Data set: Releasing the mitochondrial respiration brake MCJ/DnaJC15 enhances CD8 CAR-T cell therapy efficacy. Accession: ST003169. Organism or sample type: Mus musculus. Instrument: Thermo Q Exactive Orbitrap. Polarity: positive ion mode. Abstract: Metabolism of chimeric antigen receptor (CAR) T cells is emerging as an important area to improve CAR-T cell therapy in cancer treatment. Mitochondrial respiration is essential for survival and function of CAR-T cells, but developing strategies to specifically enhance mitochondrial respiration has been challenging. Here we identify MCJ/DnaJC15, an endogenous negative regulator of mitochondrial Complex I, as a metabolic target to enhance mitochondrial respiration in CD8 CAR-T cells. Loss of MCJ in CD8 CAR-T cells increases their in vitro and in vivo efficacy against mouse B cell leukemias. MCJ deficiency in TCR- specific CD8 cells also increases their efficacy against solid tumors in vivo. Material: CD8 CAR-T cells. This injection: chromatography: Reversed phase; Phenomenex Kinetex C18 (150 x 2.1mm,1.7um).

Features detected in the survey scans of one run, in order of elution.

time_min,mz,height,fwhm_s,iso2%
2.03,787.669,1.1e5,13,-
2.03,676.419,1.1e5,13,-
2.03,298.274,1.1e5,3,-
2.03,246.152,9.0e4,4,-
2.03,153.127,8.8e4,6,-
2.03,169.122,7.0e4,14,-
2.03,664.528,6.8e4,11,-
2.03,719.542,6.1e4,6,-
2.03,839.563,5.7e4,4,-
2.04,353.230,9.7e5,3,-
2.04,313.237,6.9e5,3,-
2.04,322.186,5.8e5,3,-
2.04,157.050,3.4e5,3,-
2.04,203.091,3.2e5,3,-
2.04,624.388,3.0e5,12,-
2.04,294.155,2.7e5,3,-
2.04,365.299,1.4e5,12,-
2.04,195.138,1.3e5,5,-
2.04,397.325,1.2e5,13,-
2.04,862.544,1.2e5,14,-
2.04,348.274,1.0e5,3,-
2.04,213.076,1.0e5,4,-
2.04,442.353,9.2e4,4,-
2.04,759.537,9.0e4,14,-
2.04,792.586,7.8e4,5,-
2.04,185.117,7.3e4,9,-
2.04,680.414,4.9e4,7,-
2.04,706.539,5.1e5,14,-
2.04,113.071,2.1e5,1,-
2.04,214.253,1.7e5,4,-
2.04,788.543,1.5e5,11,-
2.04,508.359,1.3e5,4,-
2.04,184.073,1.2e5,11,-
2.04,666.435,1.1e5,10,-
2.04,758.627,1.0e5,15,-
2.04,812.673,6.8e4,12,-
2.04,78.287,5.9e4,13,-
2.05,372.311,5.5e5,3,-
2.05,731.608,3.2e5,13,-
2.05,486.345,1.1e5,4,-
2.05,398.340,1.0e5,10,-
2.05,648.388,9.2e4,12,-
2.05,840.575,9.2e4,15,-
2.05,189.644,9.0e4,18,-
2.05,760.640,7.0e4,10,-
2.05,552.385,6.9e4,3,-
2.05,726.435,6.3e4,3,-
2.05,634.372,6.2e4,11,-
2.05,903.543,5.9e4,7,-
2.05,311.222,5.0e4,6,-
2.05,524.371,7.1e5,12,-
2.05,580.361,6.8e5,13,-
2.05,358.228,4.2e5,3,-
2.05,368.264,3.4e5,3,-
2.05,356.294,2.5e5,14,-
2.05,743.579,2.3e5,18,-
2.05,373.220,2.3e5,4,-
2.05,199.029,2.3e5,18,-
2.05,418.748,1.6e5,10,-
2.05,745.594,1.4e5,13,-
2.05,351.238,1.3e5,3,-
2.05,84.081,1.1e5,20,-
2.05,718.576,1.0e5,12,-
2.05,860.528,8.9e4,13,-
2.05,365.801,8.3e4,12,-
2.05,323.190,7.2e4,3,-
2.05,187.126,6.4e4,28,-
2.05,370.295,6.1e4,2,-
2.05,668.391,5.4e4,6,-
2.05,269.175,5.3e4,4,-
2.05,253.216,4.8e4,2,-
2.06,734.571,7.7e5,14,-
2.06,646.408,5.5e5,10,-
2.06,149.023,4.8e5,3,-
2.06,814.560,4.5e5,14,-
2.06,762.593,3.0e5,13,-
2.06,223.096,2.6e5,3,-
2.06,622.409,2.5e5,13,-
2.06,636.388,2.0e5,12,-
2.06,650.404,1.9e5,10,-
2.06,785.653,1.9e5,12,-
2.06,78.175,1.6e5,13,-
2.06,814.688,1.4e5,11,-
2.06,608.393,1.2e5,14,-
2.06,728.559,1.1e5,12,-
2.06,794.605,1.0e5,18,-
2.06,84.510,1.0e5,19,-
2.06,904.555,9.3e4,11,-
2.06,757.622,9.2e4,11,-
2.06,652.419,8.7e4,16,-
2.06,596.382,8.7e4,11,-
2.06,564.366,8.6e4,13,-
2.06,81.507,8.5e4,14,-
2.06,798.565,8.5e4,13,-
2.06,622.372,8.0e4,11,-
2.06,796.549,7.9e4,14,-
2.06,290.211,7.7e4,4,-
2.06,706.593,7.4e4,6,-
2.06,464.332,7.2e4,3,-
2.06,385.333,7.1e4,9,-
2.06,868.533,7.0e4,14,-
2.06,281.175,7.0e4,6,-
2.06,747.573,6.3e4,9,-
2.06,842.591,6.0e4,12,-
2.06,793.594,6.0e4,12,-
2.06,775.568,5.9e4,7,-
2.06,225.185,5.4e4,3,-
2.06,799.669,5.3e4,6,-
2.06,878.540,4.8e5,12,-
2.06,804.553,2.3e5,22,-
2.06,213.142,2.1e5,10,-
2.06,190.126,1.9e5,3,-
2.06,796.585,1.6e5,11,-
2.06,770.607,1.6e5,15,-
2.06,650.440,1.4e5,12,-
2.06,480.345,1.2e5,6,-
2.06,559.393,1.2e5,4,-
2.06,835.607,1.1e5,8,-
2.06,844.534,9.5e4,11,-
2.06,243.159,8.6e4,5,-
2.06,902.540,8.4e4,12,-
2.06,570.356,7.9e4,8,-
2.06,793.557,7.8e4,13,-
2.06,720.555,7.0e4,11,-
2.06,488.823,6.9e4,2,-
2.06,607.380,6.1e4,3,-
2.06,812.543,6.1e4,9,-
2.06,777.563,5.9e4,9,-
2.06,772.620,5.0e4,6,-
2.06,581.908,5.0e4,2,-
2.06,68.994,4.8e4,6,-
2.07,239.128,6.6e5,3,-
2.07,846.549,2.6e5,16,-
2.07,369.352,2.4e5,14,-
2.07,772.550,1.2e5,11,-
2.07,662.403,9.5e4,11,-
2.07,341.262,5.5e4,2,-
2.07,163.075,9.8e5,3,-
2.07,359.231,1.1e5,3,-
2.07,598.372,1.1e5,11,-
2.07,272.222,1.0e5,3,-
2.07,69.070,1.0e5,4,-
2.07,269.211,9.3e4,6,-
2.07,366.307,8.0e4,9,-
2.07,143.143,8.0e4,3,-
2.07,836.542,7.3e4,12,-
2.07,482.324,7.2e4,6,-
2.07,285.204,6.4e4,3,-
2.07,403.175,6.0e4,2,-
2.07,901.525,5.4e4,4,-
2.07,432.311,3.2e5,3,-
2.07,758.615,2.3e5,14,-
2.07,269.139,1.6e5,3,-
2.07,515.367,1.4e5,4,-
2.07,838.560,1.3e5,11,-
2.07,621.396,1.2e5,13,-
2.07,623.412,1.1e5,11,-
2.07,736.577,1.1e5,14,-
2.07,419.756,9.7e4,14,-
2.07,291.120,8.0e4,2,-
2.07,559.894,7.7e4,3,-
2.07,636.424,7.6e4,15,-
2.07,651.407,7.4e4,11,-
2.07,603.419,7.1e4,3,-
2.07,506.853,6.9e4,3,-
2.07,672.424,6.1e4,7,-
2.08,707.542,2.4e5,12,-
2.08,879.543,2.4e5,10,-
2.08,250.178,2.1e5,3,-
2.08,81.395,2.1e5,16,-
2.08,537.380,1.5e5,3,-
2.08,324.202,1.5e5,3,-
2.08,414.300,1.1e5,3,-
2.08,769.595,1.1e5,12,-
2.08,193.159,8.7e4,4,-
2.08,772.586,8.3e4,11,-
2.08,500.380,6.8e4,4,-
2.08,717.591,6.7e4,10,-
2.08,871.553,6.5e4,11,-
2.08,717.563,6.3e4,2,-
2.08,800.580,5.5e4,9,-
2.08,690.435,5.4e4,6,-
2.08,353.299,4.7e4,2,-
2.08,258.279,1.3e5,3,-
2.08,792.588,1.1e5,8,-
2.08,774.565,1.0e5,12,-
2.08,539.857,9.8e4,3,-
2.08,211.169,9.4e4,8,-
2.08,495.831,8.6e4,3,-
2.08,191.164,7.2e4,3,-
2.08,263.237,6.9e4,7,-
2.08,285.167,6.7e4,2,-
2.08,253.143,4.9e4,3,-
2.08,171.034,4.4e4,5,-
2.08,175.148,4.3e4,2,-
2.09,213.146,2.1e5,3,-
2.09,255.159,1.7e5,3,-
2.09,811.669,1.3e5,13,-
2.09,157.122,9.2e4,4,-
2.09,256.300,8.7e4,2,-
